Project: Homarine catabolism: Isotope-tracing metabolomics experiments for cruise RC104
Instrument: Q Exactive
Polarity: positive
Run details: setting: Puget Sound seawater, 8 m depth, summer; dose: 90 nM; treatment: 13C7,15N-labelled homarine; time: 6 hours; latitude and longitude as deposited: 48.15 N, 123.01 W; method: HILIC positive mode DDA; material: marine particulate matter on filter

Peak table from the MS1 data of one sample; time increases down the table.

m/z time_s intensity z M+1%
84.081 1113 2.9e4 - -
161.096 1113 1.9e4 - -
88.089 1113 9.7e3 - -
158.986 1113 9.2e3 - -
226.180 1113 7.8e3 - -
229.950 1113 7.4e3 - -
304.987 1113 7.2e3 - -
166.073 1113 6.6e3 - -
226.053 1113 6.5e3 - -
147.113 1114 4.2e4 - -
340.267 1114 2.5e4 - -
138.103 1114 1.3e4 - -
260.021 1114 9.0e3 - -
123.066 1114 6.8e3 - -
198.009 1116 2.0e4 - -
281.970 1116 8.0e3 - -
115.060 1116 7.9e3 - -
390.939 1116 7.6e3 - -
197.972 1116 7.3e3 - -
175.123 1116 7.2e3 - -
226.159 1116 6.8e3 - -
128.071 1117 1.4e4 - -
183.078 1117 9.9e3 - -
117.102 1117 9.5e3 - -
199.169 1117 9.3e3 - -
497.918 1117 9.1e3 - -
137.980 1119 1.4e4 - -
223.050 1119 7.0e3 - -
240.985 1120 9.9e3 - -
179.054 1120 7.3e3 - -
165.064 1122 3.6e4 - -
281.935 1122 7.3e3 - -
383.399 1123 3.4e4 - -
247.165 1123 2.9e4 - -
115.059 1124 1.0e4 - -
178.123 1124 9.0e3 - -
91.543 1124 6.8e3 - -
156.983 1126 1.6e4 - -
75.094 1126 8.5e3 - -
137.056 1127 7.7e3 - -
315.999 1127 7.6e3 - -
109.101 1129 7.6e3 - -
203.956 1129 7.4e3 - -
325.960 1130 1.2e4 - -
246.021 1130 1.0e4 - -
304.937 1130 9.1e3 - -
329.964 1130 8.1e3 - -
168.050 1132 8.8e3 - -
255.953 1132 7.8e3 - -
319.115 1133 1.1e4 - -
89.060 1133 8.5e3 - -
161.999 1133 7.9e3 - -
106.038 1133 6.8e3 - -
181.163 1134 9.7e3 - -
99.092 1134 7.9e3 - -
299.981 1134 6.8e3 - -
245.968 1134 6.7e3 - -
99.971 1136 7.5e3 - -
392.287 1137 1.0e4 - -
193.134 1137 8.4e3 - -
226.180 1137 6.5e3 - -
143.030 1139 3.8e4 - -
236.108 1140 1.9e4 - -
163.075 1140 8.1e3 - -
186.036 1140 7.1e3 - -
238.951 1140 7.1e3 - -
268.977 1142 9.4e3 - -
252.144 1142 8.7e3 - -
368.957 1142 8.1e3 - -
167.061 1142 7.9e3 - -
226.053 1143 6.7e3 - -
214.902 1143 6.6e3 - -
256.263 1144 1.2e4 - -
217.007 1144 1.0e4 - -
433.933 1144 7.7e3 - -
524.896 1144 6.7e3 - -
201.030 1146 3.5e4 - -
156.077 1146 2.3e4 - -
129.102 1146 8.1e3 - -
289.009 1146 7.3e3 - -
179.054 1146 7.0e3 - -
222.057 1146 6.9e3 - -
198.009 1147 2.6e4 - -
256.987 1147 7.1e3 - -
165.147 1147 7.0e3 - -
211.108 1147 6.5e3 - -
150.027 1149 8.4e3 - -
418.952 1149 7.5e3 - -
91.543 1149 7.4e3 - -
142.123 1149 7.1e3 - -
95.040 1150 6.9e3 - -
195.974 1151 4.5e4 - -
77.039 1151 1.1e4 - -
229.199 1151 1.0e4 - -
121.019 1151 8.7e3 - -
176.025 1151 7.5e3 - -
118.123 1151 7.3e3 - -
88.089 1151 7.0e3 - -
144.031 1151 6.8e3 - -
305.956 1151 6.7e3 - -
